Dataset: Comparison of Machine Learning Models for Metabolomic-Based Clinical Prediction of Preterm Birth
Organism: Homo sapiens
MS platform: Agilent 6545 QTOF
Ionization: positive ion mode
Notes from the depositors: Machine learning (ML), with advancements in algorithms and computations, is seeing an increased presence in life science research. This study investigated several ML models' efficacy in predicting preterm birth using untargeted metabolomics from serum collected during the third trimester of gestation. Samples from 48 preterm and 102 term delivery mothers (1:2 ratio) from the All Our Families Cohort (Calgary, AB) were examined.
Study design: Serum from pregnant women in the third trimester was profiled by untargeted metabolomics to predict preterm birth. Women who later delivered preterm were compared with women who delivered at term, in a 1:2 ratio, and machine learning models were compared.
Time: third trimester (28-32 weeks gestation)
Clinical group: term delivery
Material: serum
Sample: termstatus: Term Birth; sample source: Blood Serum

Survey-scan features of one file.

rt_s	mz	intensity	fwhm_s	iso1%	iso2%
885	78.999	9.8e2	7	-	-
885	244.884	6.4e2	13	-	-
885	114.956	4.2e3	13	-	-
885	139.988	4.1e3	14	-	-
885	126.967	3.0e3	14	-	-
885	113.947	9.4e2	15	-	-
885	71.990	8.3e2	6	-	-
885	86.941	5.9e2	12	-	-
886	70.991	4.1e3	8	-	-
886	85.941	3.1e3	12	-	-
886	115.964	2.9e3	13	-	-
886	160.949	2.4e3	11	-	-
886	245.879	1.8e3	13	-	-
886	141.983	1.5e3	13	-	-
886	111.020	1.4e3	10	-	-
886	128.962	1.3e3	15	-	-
886	203.970	4.3e3	11	-	-
886	101.964	2.2e3	16	-	-
886	142.991	1.8e3	14	-	-
886	92.006	1.2e3	9	-	-
886	162.944	1.1e3	11	-	-
886	57.934	7.5e2	13	-	-
886	124.964	2.0e3	10	-	-
886	117.959	1.3e3	11	-	-
886	286.905	1.3e3	13	-	-
886	87.936	1.2e3	13	-	-
886	188.979	1.2e3	14	-	-
886	112.018	6.0e2	10	-	-
886	575.465	5.7e2	8	-	-
887	125.972	7.6e2	13	-	-
887	205.969	6.2e2	10	-	-
888	612.518	7.9e2	10	45	-
888	651.416	1.2e3	20	-	-
889	595.491	1.4e3	12	48	-
889	577.480	7.9e2	12	-	-
890	753.351	6.2e2	11	49	45
891	654.429	2.7e3	18	-	-
892	263.236	1.6e3	8	23	-
892	279.231	6.8e2	10	-	-
892	299.257	3.3e3	6	16	-
892	597.506	1.5e3	16	39	-
892	253.252	1.2e3	6	-	-
1042	924.013	2.9e3	25	-	-
1046	158.963	6.0e2	94	-	-
